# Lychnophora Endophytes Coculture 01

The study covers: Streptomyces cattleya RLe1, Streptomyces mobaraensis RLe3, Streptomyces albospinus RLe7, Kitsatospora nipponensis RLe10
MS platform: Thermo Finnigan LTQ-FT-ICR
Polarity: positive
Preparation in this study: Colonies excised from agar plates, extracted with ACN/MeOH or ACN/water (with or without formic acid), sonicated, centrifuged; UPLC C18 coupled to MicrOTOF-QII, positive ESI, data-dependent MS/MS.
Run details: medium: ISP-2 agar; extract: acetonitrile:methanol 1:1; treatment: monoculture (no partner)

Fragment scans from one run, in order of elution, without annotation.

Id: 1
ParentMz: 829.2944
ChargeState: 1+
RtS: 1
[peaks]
324.975 / 302
486.022 / 114
486.791 / 710
505.086 / 26
647.933 / 128
648.810 / 999
649.888 / 36
666.741 / 192
792.447 / 25
809.115 / 36
810.262 / 48
811.282 / 34
812.332 / 23

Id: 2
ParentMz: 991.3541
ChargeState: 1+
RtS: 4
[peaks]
324.983 / 196
486.194 / 95
486.850 / 344
648.140 / 112
648.818 / 623
666.169 / 21
666.966 / 118
733.263 / 37
765.259 / 32
810.285 / 309
810.914 / 999
828.837 / 304

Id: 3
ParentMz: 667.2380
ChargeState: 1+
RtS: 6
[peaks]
324.951 / 363
429.068 / 35
485.385 / 77
486.204 / 171
486.853 / 999
504.872 / 65
542.981 / 36
551.300 / 33
575.400 / 44
621.431 / 44
623.304 / 32
633.207 / 168
634.341 / 77
635.327 / 107
647.214 / 128
648.209 / 119
649.208 / 151
650.269 / 115

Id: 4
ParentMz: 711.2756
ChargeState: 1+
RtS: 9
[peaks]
405.142 / 89
433.234 / 47
451.102 / 159
467.020 / 109
469.194 / 100
561.152 / 67
579.024 / 489
580.131 / 59
596.973 / 70
651.112 / 129
673.405 / 108
674.608 / 116
675.230 / 999
676.178 / 177
677.304 / 56
691.234 / 60
693.182 / 856
694.194 / 167

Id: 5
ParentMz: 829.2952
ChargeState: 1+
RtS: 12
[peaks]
324.953 / 271
485.986 / 91
486.808 / 618
504.729 / 27
647.189 / 28
648.743 / 999
649.825 / 21
666.770 / 182
784.388 / 26
792.455 / 24
809.455 / 30
810.342 / 41
811.279 / 27
812.206 / 33

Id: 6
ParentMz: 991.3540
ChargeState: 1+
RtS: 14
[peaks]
325.077 / 146
475.220 / 35
486.046 / 73
486.833 / 296
541.321 / 25
647.576 / 29
648.200 / 42
648.812 / 546
666.817 / 111
733.259 / 89
734.249 / 33
749.252 / 31
765.306 / 81
767.322 / 33
810.752 / 999
828.298 / 60
829.019 / 191
971.454 / 28

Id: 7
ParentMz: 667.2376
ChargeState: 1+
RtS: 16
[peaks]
324.286 / 33
325.008 / 360
429.158 / 34
486.117 / 311
486.868 / 999
504.528 / 49
551.230 / 29
575.319 / 32
621.327 / 42
630.220 / 30
631.236 / 35
633.358 / 133
634.356 / 64
635.336 / 91
647.300 / 77
648.254 / 114
649.265 / 131
650.207 / 88

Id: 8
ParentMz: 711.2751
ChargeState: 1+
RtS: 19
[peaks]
365.104 / 48
405.129 / 83
433.178 / 47
451.076 / 152
467.015 / 128
469.156 / 113
561.152 / 60
579.069 / 502
580.156 / 58
596.989 / 62
651.201 / 102
673.333 / 104
674.596 / 129
675.230 / 999
676.199 / 189
691.291 / 67
693.150 / 938
694.236 / 197

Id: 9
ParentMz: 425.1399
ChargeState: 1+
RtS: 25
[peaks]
264.212 / 253
321.141 / 88
334.383 / 123
335.309 / 118
336.249 / 514
344.194 / 166
345.272 / 999
353.217 / 142
365.141 / 85
367.094 / 233
381.068 / 501
387.243 / 143
405.155 / 687
406.168 / 308
407.174 / 491
408.187 / 319
409.263 / 261
416.374 / 106

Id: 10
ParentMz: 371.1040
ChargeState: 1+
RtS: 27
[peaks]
281.135 / 168
352.137 / 23
353.079 / 24
355.042 / 999
356.031 / 150

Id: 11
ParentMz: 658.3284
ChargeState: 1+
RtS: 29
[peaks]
451.329 / 24
477.263 / 38
624.317 / 538
625.324 / 195
626.292 / 999
627.285 / 332
628.245 / 25
638.275 / 24
639.260 / 29
640.309 / 71
641.319 / 41

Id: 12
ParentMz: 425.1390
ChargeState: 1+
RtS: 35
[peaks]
264.139 / 215
333.994 / 99
336.230 / 346
344.247 / 90
345.263 / 999
367.009 / 209
380.921 / 387
387.095 / 103
394.343 / 80
396.179 / 110
405.149 / 462
406.165 / 422
407.206 / 362
408.169 / 237
409.059 / 224
413.841 / 79
414.833 / 123
415.921 / 85

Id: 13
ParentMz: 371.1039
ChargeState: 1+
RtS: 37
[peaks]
281.170 / 148
355.039 / 999
356.107 / 157

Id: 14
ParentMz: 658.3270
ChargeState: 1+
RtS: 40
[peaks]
451.250 / 26
477.297 / 35
624.351 / 535
625.339 / 195
626.283 / 999
627.304 / 338
628.271 / 27
638.255 / 21
639.258 / 34
640.272 / 74
641.286 / 38

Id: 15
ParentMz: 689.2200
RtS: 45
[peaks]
347.148 / 206
365.128 / 312
509.158 / 812
510.167 / 188
515.524 / 144
516.364 / 97
527.177 / 800
528.158 / 173
597.271 / 145
629.209 / 999
630.205 / 249
631.188 / 66
656.343 / 90
657.609 / 70
658.319 / 817
670.413 / 90
671.254 / 183
672.205 / 93

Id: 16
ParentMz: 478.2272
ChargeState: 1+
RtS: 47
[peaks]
167.054 / 417
181.089 / 360
183.035 / 242
262.068 / 278
286.197 / 264
297.240 / 259
302.156 / 286
358.067 / 513
370.141 / 395
387.226 / 317
418.229 / 291
436.340 / 448
446.273 / 421
447.290 / 298
458.212 / 457
459.204 / 397
460.192 / 999
461.258 / 418

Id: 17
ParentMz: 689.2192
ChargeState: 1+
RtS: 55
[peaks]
347.206 / 205
365.103 / 331
434.505 / 66
509.158 / 876
510.167 / 169
515.580 / 141
516.331 / 61
527.191 / 832
528.155 / 177
597.406 / 156
598.377 / 56
629.214 / 999
630.194 / 252
631.190 / 64
656.307 / 80
658.234 / 884
671.203 / 211
672.268 / 86

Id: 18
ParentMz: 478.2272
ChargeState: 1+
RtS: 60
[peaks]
167.044 / 391
181.101 / 393
183.126 / 224
262.096 / 250
286.238 / 224
298.109 / 210
358.153 / 428
370.095 / 437
387.309 / 286
418.339 / 288
436.379 / 348
446.207 / 312
447.208 / 277
450.217 / 210
458.143 / 363
459.200 / 341
460.227 / 999
461.278 / 391

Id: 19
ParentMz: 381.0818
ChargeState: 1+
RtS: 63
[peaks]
173.085 / 379
199.080 / 338
201.187 / 803
251.195 / 185
267.179 / 566
269.253 / 155
289.047 / 174
290.147 / 468
291.341 / 206
335.117 / 208
337.178 / 999
338.183 / 217
361.095 / 575
362.119 / 492
363.118 / 795
364.100 / 414
365.231 / 159
370.329 / 147

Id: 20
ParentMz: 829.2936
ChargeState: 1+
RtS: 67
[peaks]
325.001 / 248
326.075 / 21
486.133 / 77
486.801 / 628
487.853 / 69
504.760 / 31
648.090 / 105
648.831 / 999
649.838 / 124
666.081 / 32
666.869 / 189
667.953 / 27
810.279 / 28
811.155 / 21
812.278 / 22
815.462 / 29

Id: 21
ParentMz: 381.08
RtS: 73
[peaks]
173.152 / 509
199.122 / 382
201.156 / 802
251.226 / 210
267.171 / 617
269.200 / 237
288.976 / 135
290.147 / 412
321.240 / 135
335.127 / 227
337.152 / 960
338.155 / 213
361.101 / 640
362.097 / 560
363.147 / 999
364.178 / 401
369.905 / 172
371.057 / 153

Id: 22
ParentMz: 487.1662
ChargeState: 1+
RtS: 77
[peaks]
324.976 / 149
359.180 / 39
370.196 / 25
371.170 / 21
395.817 / 25
396.925 / 32
427.160 / 196
441.177 / 24
449.262 / 135
451.113 / 999
452.194 / 34
467.140 / 90
468.473 / 157
469.194 / 965
470.237 / 103
471.195 / 29

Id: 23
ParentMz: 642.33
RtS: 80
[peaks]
459.291 / 24
461.272 / 52
477.192 / 30
528.213 / 26
543.307 / 51
593.894 / 23
602.868 / 36
608.305 / 241
609.517 / 169
610.321 / 999
611.294 / 365
612.291 / 124
622.275 / 34
623.302 / 74
624.315 / 118
625.269 / 81
626.275 / 63

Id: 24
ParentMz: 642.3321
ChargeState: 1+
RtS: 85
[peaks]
435.290 / 24
459.343 / 25
461.263 / 41
477.280 / 27
528.197 / 21
543.337 / 51
602.856 / 38
608.293 / 276
609.631 / 199
610.378 / 999
611.355 / 325
612.292 / 82
622.511 / 39
623.329 / 57
624.304 / 118
625.310 / 85
626.294 / 38

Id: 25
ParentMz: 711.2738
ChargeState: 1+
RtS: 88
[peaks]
405.088 / 75
451.060 / 189
467.015 / 115
469.131 / 132
487.029 / 61
561.137 / 68
579.068 / 527
580.070 / 148
581.109 / 44
597.034 / 74
651.190 / 108
652.257 / 45
675.165 / 999
676.214 / 370
677.150 / 69
693.178 / 850
694.204 / 325
695.246 / 79

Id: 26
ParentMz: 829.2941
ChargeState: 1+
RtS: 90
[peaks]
325.005 / 289
325.993 / 24
486.219 / 183
486.857 / 661
487.948 / 93
504.885 / 30
648.230 / 236
648.862 / 999
649.876 / 182
666.220 / 40
666.862 / 206
667.947 / 36
669.307 / 21
810.176 / 32
811.136 / 32
815.359 / 27

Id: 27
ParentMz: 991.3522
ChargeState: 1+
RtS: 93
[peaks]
324.979 / 155
486.080 / 56
486.848 / 327
487.930 / 38
648.725 / 633
649.836 / 67
666.870 / 101
810.172 / 112
810.874 / 999
811.903 / 123
828.818 / 265
829.845 / 39

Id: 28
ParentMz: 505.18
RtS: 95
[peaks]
118.088 / 586
162.118 / 185
310.180 / 170
313.119 / 163
314.101 / 286
323.056 / 132
325.002 / 257
341.097 / 341
387.205 / 466
388.198 / 149
414.046 / 114
415.089 / 155
443.266 / 109
459.272 / 129
485.184 / 571
486.243 / 999
487.219 / 687
488.179 / 366

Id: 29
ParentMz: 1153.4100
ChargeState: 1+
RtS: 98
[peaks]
324.965 / 127
486.010 / 41
486.808 / 261
648.709 / 470
666.874 / 61
810.777 / 747
812.124 / 28
828.407 / 29
829.032 / 160
972.073 / 93
972.835 / 999
973.950 / 26
990.321 / 45
990.943 / 231
1036.437 / 26
1105.297 / 130
1106.284 / 78
1107.326 / 91

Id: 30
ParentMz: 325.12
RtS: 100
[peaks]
85.081 / 167
126.989 / 265
144.972 / 999
146.079 / 37
211.145 / 52
243.065 / 37
270.973 / 671
272.023 / 77
281.069 / 57
288.333 / 66
288.974 / 353
289.989 / 49
305.170 / 86
306.121 / 90
307.055 / 130
308.027 / 129
309.302 / 378
310.287 / 657

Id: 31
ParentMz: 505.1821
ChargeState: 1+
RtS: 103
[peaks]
118.055 / 429
162.112 / 203
310.143 / 113
313.090 / 150
314.101 / 287
325.054 / 108
333.254 / 109
341.108 / 337
342.108 / 133
387.093 / 517
388.190 / 143
415.190 / 216
459.317 / 143
485.220 / 508
486.212 / 999
487.227 / 630
488.215 / 232
489.202 / 120

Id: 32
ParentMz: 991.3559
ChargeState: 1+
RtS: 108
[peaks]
324.965 / 127
486.217 / 87
486.854 / 285
648.737 / 612
649.933 / 62
666.825 / 123
810.778 / 999
811.933 / 126
828.269 / 40
828.891 / 209
829.946 / 29

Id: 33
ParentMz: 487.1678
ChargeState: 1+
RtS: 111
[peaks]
324.383 / 22
325.051 / 146
359.032 / 21
371.183 / 20
395.098 / 24
396.129 / 27
426.320 / 24
427.168 / 186
449.258 / 73
451.105 / 999
452.198 / 37
467.142 / 76
468.437 / 152
469.185 / 945
470.222 / 87
471.170 / 28

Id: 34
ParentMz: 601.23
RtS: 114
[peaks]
427.131 / 79
451.116 / 60
464.249 / 57
469.157 / 257
480.373 / 58
484.303 / 49
486.339 / 73
487.110 / 67
509.373 / 52
541.177 / 131
564.376 / 85
565.248 / 922
569.331 / 67
581.254 / 260
582.237 / 255
583.198 / 999
584.219 / 167
585.264 / 51

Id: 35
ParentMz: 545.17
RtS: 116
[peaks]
158.128 / 63
365.105 / 999
381.165 / 46
409.188 / 46
415.246 / 35
452.901 / 37
453.839 / 30
454.848 / 34
484.181 / 39
487.074 / 35
487.936 / 43
511.156 / 51
512.316 / 29
525.210 / 93
526.217 / 107
527.210 / 85
528.186 / 117
529.239 / 109

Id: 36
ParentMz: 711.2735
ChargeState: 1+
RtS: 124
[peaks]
405.108 / 70
451.100 / 235
467.017 / 110
469.141 / 344
470.147 / 61
487.078 / 101
579.060 / 585
580.110 / 194
581.116 / 109
596.980 / 80
601.130 / 56
651.226 / 93
675.184 / 999
676.221 / 466
677.187 / 234
693.178 / 798
694.206 / 432
695.221 / 223

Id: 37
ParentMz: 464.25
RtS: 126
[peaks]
223.250 / 251
235.216 / 340
247.143 / 157
249.148 / 216
256.155 / 238
260.133 / 528
261.107 / 236
262.145 / 204
313.198 / 181
376.262 / 150
404.222 / 394
405.202 / 184
432.216 / 999
433.205 / 301
444.222 / 328
445.125 / 401
446.216 / 681
447.188 / 360

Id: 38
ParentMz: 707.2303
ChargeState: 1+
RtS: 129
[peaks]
365.115 / 999
366.136 / 46
525.121 / 62
527.195 / 38
543.192 / 30
544.283 / 28
601.491 / 54
645.279 / 40
671.319 / 38
674.248 / 729
675.303 / 295
676.250 / 103
686.713 / 34
687.355 / 42
688.243 / 44
689.267 / 56
690.223 / 43
691.125 / 28

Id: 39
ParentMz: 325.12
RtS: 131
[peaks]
85.023 / 192
127.092 / 257
144.978 / 999
146.015 / 39
211.115 / 51
253.157 / 39
270.955 / 675
272.113 / 93
281.025 / 64
288.883 / 403
305.116 / 79
306.176 / 113
307.146 / 131
308.092 / 107
309.294 / 327
310.251 / 557
314.021 / 42
314.939 / 51

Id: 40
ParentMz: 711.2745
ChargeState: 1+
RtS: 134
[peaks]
405.119 / 80
433.181 / 41
451.066 / 171
467.045 / 128
469.147 / 152
487.020 / 61
561.083 / 60
579.104 / 536
580.127 / 122
597.036 / 63
651.146 / 112
652.327 / 40
675.161 / 999
676.186 / 393
677.153 / 66
693.179 / 828
694.196 / 325
695.252 / 77

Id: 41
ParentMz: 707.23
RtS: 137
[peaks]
365.117 / 999
366.217 / 57
525.222 / 49
527.164 / 33
543.227 / 29
544.370 / 27
601.435 / 66
615.429 / 25
645.202 / 34
663.837 / 34
671.353 / 38
674.243 / 723
675.283 / 274
676.237 / 117
687.190 / 61
688.285 / 57
689.227 / 42
690.295 / 43

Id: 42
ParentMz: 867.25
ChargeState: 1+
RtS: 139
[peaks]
525.179 / 215
527.201 / 167
543.130 / 134
623.200 / 108
639.193 / 103
641.187 / 108
687.156 / 163
705.191 / 300
751.369 / 101
753.293 / 101
807.165 / 999
808.233 / 308
809.229 / 182
846.561 / 102
847.344 / 168
848.244 / 145
849.280 / 225
850.306 / 123

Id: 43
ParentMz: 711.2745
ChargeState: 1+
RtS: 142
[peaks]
405.146 / 68
451.074 / 251
467.000 / 112
469.163 / 377
486.915 / 136
579.045 / 595
580.072 / 216
581.106 / 120
596.843 / 89
600.906 / 74
651.154 / 114
675.166 / 999
676.177 / 506
677.166 / 252
693.191 / 848
694.206 / 420
695.211 / 263
696.177 / 64

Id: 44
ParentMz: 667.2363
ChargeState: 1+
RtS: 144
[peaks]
324.976 / 363
326.135 / 31
486.187 / 281
486.877 / 999
487.898 / 92
504.741 / 65
507.296 / 56
553.316 / 29
579.294 / 36
588.264 / 77
623.186 / 39
634.329 / 42
635.322 / 75
636.335 / 28
648.227 / 82
649.211 / 74
650.242 / 74
651.264 / 61

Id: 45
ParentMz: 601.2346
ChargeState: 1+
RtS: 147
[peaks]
427.280 / 70
451.181 / 57
469.064 / 302
470.173 / 48
480.269 / 42
485.194 / 40
487.159 / 50
541.182 / 157
565.150 / 999
566.145 / 51
567.315 / 47
568.341 / 34
569.331 / 52
581.346 / 180
582.526 / 219
583.272 / 879
584.281 / 136
585.234 / 43

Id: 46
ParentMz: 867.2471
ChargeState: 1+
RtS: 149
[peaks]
525.135 / 207
527.206 / 120
543.135 / 131
639.233 / 118
640.226 / 77
641.247 / 89
687.176 / 191
705.154 / 290
706.182 / 106
752.031 / 91
753.258 / 80
807.190 / 999
808.208 / 287
809.288 / 105
846.432 / 107
847.344 / 178
848.327 / 162
849.285 / 214

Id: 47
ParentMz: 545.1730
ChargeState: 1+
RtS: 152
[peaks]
158.170 / 59
365.123 / 999
366.115 / 46
381.115 / 43
409.176 / 41
415.152 / 33
430.226 / 28
453.154 / 30
455.150 / 33
483.316 / 27
487.272 / 42
511.263 / 70
512.280 / 28
525.204 / 90
526.287 / 101
527.247 / 75
528.300 / 107
529.354 / 63

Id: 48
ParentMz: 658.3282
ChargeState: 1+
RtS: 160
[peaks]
268.055 / 23
451.400 / 21
477.229 / 31
624.316 / 999
625.320 / 335
626.302 / 382
636.251 / 60
637.246 / 48
638.339 / 47
639.335 / 46
640.361 / 28

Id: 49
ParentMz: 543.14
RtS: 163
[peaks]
156.009 / 351
295.085 / 268
376.166 / 240
381.201 / 200
409.204 / 308
426.176 / 301
427.107 / 178
452.196 / 999
484.203 / 229
487.068 / 188
493.330 / 170
511.317 / 206
523.133 / 479
524.146 / 548
525.206 / 460
526.193 / 324
527.208 / 172
532.946 / 248

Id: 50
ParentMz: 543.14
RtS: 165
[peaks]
156.057 / 577
295.075 / 262
365.115 / 222
376.099 / 333
381.012 / 309
409.188 / 347
426.180 / 460
427.203 / 298
452.020 / 999
452.911 / 467
493.410 / 283
511.173 / 403
523.125 / 683
524.192 / 747
525.265 / 593
526.277 / 477
527.182 / 240
532.926 / 276

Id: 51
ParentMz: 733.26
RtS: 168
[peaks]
486.971 / 34
491.151 / 164
492.154 / 40
509.173 / 999
510.179 / 159
511.177 / 40
601.069 / 23
619.093 / 29
621.284 / 34
622.242 / 24
623.268 / 56
642.447 / 29
671.362 / 21
691.262 / 36
713.303 / 44
715.159 / 333
716.230 / 116
717.230 / 130

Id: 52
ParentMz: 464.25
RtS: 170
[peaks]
189.188 / 144
223.136 / 217
235.072 / 290
247.206 / 151
249.121 / 160
256.218 / 231
260.145 / 451
261.141 / 224
262.223 / 238
313.199 / 159
373.257 / 152
404.225 / 426
432.215 / 999
433.236 / 251
444.286 / 339
445.174 / 335
446.195 / 574
447.184 / 351

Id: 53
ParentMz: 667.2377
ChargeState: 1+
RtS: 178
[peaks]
324.945 / 330
486.088 / 197
486.848 / 999
487.926 / 94
498.114 / 41
504.810 / 63
507.135 / 59
577.021 / 38
579.288 / 41
588.352 / 80
623.267 / 41
634.315 / 48
635.357 / 80
636.365 / 41
648.361 / 92
649.317 / 103
650.297 / 89
651.299 / 57

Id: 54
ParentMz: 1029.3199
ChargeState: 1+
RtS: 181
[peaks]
543.341 / 32
687.073 / 76
705.146 / 155
706.186 / 34
849.288 / 111
850.271 / 31
867.209 / 235
868.263 / 68
869.267 / 30
969.203 / 999
970.192 / 304
971.231 / 141
981.196 / 393
982.256 / 203
983.252 / 58
1010.604 / 38
1011.298 / 46
1012.181 / 24

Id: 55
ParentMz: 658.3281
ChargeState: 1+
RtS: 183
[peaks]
268.139 / 20
477.276 / 22
624.300 / 999
625.294 / 333
626.278 / 210
636.224 / 65
637.248 / 58
638.236 / 40
639.258 / 59

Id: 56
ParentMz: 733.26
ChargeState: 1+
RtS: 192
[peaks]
486.888 / 36
491.184 / 166
492.146 / 38
509.152 / 999
510.165 / 174
511.180 / 43
601.061 / 20
618.997 / 31
621.192 / 37
622.230 / 26
623.347 / 44
642.568 / 36
691.269 / 30
713.364 / 27
715.150 / 305
716.258 / 108
717.225 / 122

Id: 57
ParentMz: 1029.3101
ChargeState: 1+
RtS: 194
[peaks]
543.133 / 35
687.210 / 44
705.182 / 140
706.172 / 30
849.151 / 121
850.216 / 34
867.221 / 232
868.232 / 86
969.223 / 999
970.218 / 342
971.255 / 130
980.379 / 74
981.282 / 339
982.290 / 167
983.345 / 59
1009.388 / 31
1010.497 / 27
1011.304 / 55

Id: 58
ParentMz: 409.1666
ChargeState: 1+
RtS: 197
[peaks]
128.096 / 750
277.073 / 90
289.093 / 320
318.224 / 158
338.313 / 297
348.916 / 714
350.247 / 151
351.202 / 91
353.253 / 90
367.263 / 176
373.243 / 85
376.358 / 229
382.760 / 115
389.135 / 309
390.162 / 568
391.183 / 543
392.196 / 377
393.295 / 999

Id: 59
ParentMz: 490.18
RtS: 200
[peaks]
130.048 / 133
147.041 / 114
148.140 / 999
309.088 / 54
325.106 / 41
326.138 / 44
373.363 / 40
398.894 / 76
428.194 / 87
429.180 / 43
451.534 / 78
452.181 / 537
453.173 / 131
470.141 / 799
471.165 / 402
472.158 / 470
473.204 / 138
474.260 / 37

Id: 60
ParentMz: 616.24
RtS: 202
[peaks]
304.078 / 198
433.335 / 41
443.330 / 81
478.193 / 73
480.256 / 41
484.143 / 240
485.235 / 67
524.087 / 47
524.891 / 52
579.263 / 36
581.231 / 45
582.256 / 118
583.287 / 50
596.209 / 213
597.371 / 173
598.241 / 246
599.195 / 999
600.175 / 267

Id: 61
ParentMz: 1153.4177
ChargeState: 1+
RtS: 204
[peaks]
324.962 / 128
486.250 / 84
486.901 / 206
648.744 / 435
649.959 / 59
666.807 / 67
810.240 / 135
810.885 / 649
811.878 / 150
828.824 / 189
829.933 / 38
972.264 / 175
972.898 / 999
973.875 / 255
990.812 / 270
991.851 / 68
1105.239 / 39
1107.163 / 58

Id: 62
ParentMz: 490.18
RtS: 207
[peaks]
130.125 / 65
148.074 / 517
309.051 / 81
317.103 / 52
318.040 / 52
326.083 / 55
373.132 / 72
398.304 / 62
399.107 / 62
428.222 / 131
444.231 / 50
452.159 / 680
453.164 / 176
470.146 / 999
471.137 / 504
472.153 / 481
473.188 / 125
478.976 / 48

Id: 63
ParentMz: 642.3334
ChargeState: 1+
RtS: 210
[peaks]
461.300 / 36
463.293 / 20
479.286 / 22
512.214 / 20
528.312 / 27
543.325 / 46
602.940 / 32
609.336 / 96
610.316 / 999
611.313 / 386
612.322 / 521
613.360 / 26
623.282 / 55
624.310 / 104
625.306 / 87
626.253 / 134
627.269 / 28

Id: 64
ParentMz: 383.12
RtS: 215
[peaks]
155.061 / 34
201.075 / 128
202.980 / 999
251.105 / 91
252.179 / 35
269.190 / 53
291.252 / 22
323.020 / 23
324.096 / 23
337.150 / 159
338.187 / 54
339.242 / 27
363.110 / 120
364.163 / 73
365.203 / 71
366.188 / 60
372.071 / 28
373.009 / 36

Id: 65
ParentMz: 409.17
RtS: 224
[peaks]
128.001 / 794
277.118 / 111
289.113 / 323
318.056 / 88
319.803 / 100
338.360 / 279
348.153 / 130
348.888 / 658
350.153 / 223
365.142 / 89
367.346 / 283
373.098 / 88
376.270 / 257
389.275 / 360
390.206 / 551
391.189 / 558
392.240 / 367
393.333 / 999

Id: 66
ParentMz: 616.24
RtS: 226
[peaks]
304.118 / 174
434.300 / 32
443.349 / 82
478.256 / 57
480.254 / 38
484.116 / 248
485.152 / 49
524.402 / 81
571.236 / 39
579.313 / 38
581.284 / 47
582.253 / 83
583.282 / 54
596.259 / 177
597.240 / 143
598.207 / 294
599.203 / 999
600.229 / 243

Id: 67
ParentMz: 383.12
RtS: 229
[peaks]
155.128 / 34
175.182 / 29
201.105 / 137
203.066 / 999
204.123 / 21
251.112 / 83
252.070 / 30
269.146 / 51
324.150 / 32
337.128 / 146
338.190 / 42
339.148 / 21
363.119 / 122
364.155 / 63
365.161 / 75
366.225 / 58
372.136 / 29
372.947 / 34

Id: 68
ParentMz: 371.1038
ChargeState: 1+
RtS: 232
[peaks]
281.209 / 152
353.218 / 20
355.094 / 999
356.050 / 327
357.035 / 108

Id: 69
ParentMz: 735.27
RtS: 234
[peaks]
491.173 / 140
492.203 / 36
509.177 / 999
510.203 / 232
511.189 / 57
621.291 / 35
622.212 / 21
623.199 / 65
688.991 / 28
691.242 / 27
715.206 / 226
716.263 / 101
717.253 / 146
718.231 / 55
719.223 / 57

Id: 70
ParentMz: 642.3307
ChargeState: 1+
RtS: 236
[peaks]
461.269 / 38
477.205 / 22
512.368 / 21
528.276 / 22
543.344 / 37
602.987 / 30
609.354 / 83
610.307 / 999
611.298 / 348
612.316 / 544
613.471 / 35
623.214 / 63
624.341 / 110
625.275 / 80
626.280 / 124
627.223 / 24

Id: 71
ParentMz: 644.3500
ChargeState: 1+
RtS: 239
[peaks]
461.267 / 32
463.265 / 22
528.255 / 22
543.331 / 52
593.861 / 20
602.902 / 38
610.279 / 999
611.320 / 364
612.310 / 544
613.306 / 170
624.283 / 97
625.297 / 92
626.280 / 129
627.255 / 58

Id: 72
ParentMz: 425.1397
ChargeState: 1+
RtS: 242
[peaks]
263.975 / 139
264.833 / 123
320.981 / 293
336.058 / 369
336.812 / 297
344.262 / 120
345.239 / 976
346.255 / 214
353.328 / 216
366.987 / 999
380.344 / 120
381.133 / 476
406.139 / 438
407.128 / 387
408.146 / 312
409.177 / 441
414.981 / 164
416.104 / 157

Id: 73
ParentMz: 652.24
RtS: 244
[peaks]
324.899 / 156
470.427 / 193
471.126 / 394
472.218 / 145
537.305 / 335
560.251 / 235
561.341 / 207
562.743 / 999
601.653 / 472
602.418 / 215
606.220 / 161
610.757 / 348
618.273 / 151
619.330 / 179
632.458 / 514
633.475 / 626
634.387 / 736
635.356 / 313

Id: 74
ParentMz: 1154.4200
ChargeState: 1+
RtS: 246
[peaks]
324.983 / 126
486.110 / 48
486.809 / 227
648.753 / 389
649.991 / 54
666.790 / 69
810.330 / 174
810.938 / 589
811.943 / 107
828.903 / 187
830.027 / 46
972.235 / 143
972.932 / 999
973.918 / 210
990.929 / 214
991.864 / 56
1106.223 / 34
1107.245 / 65
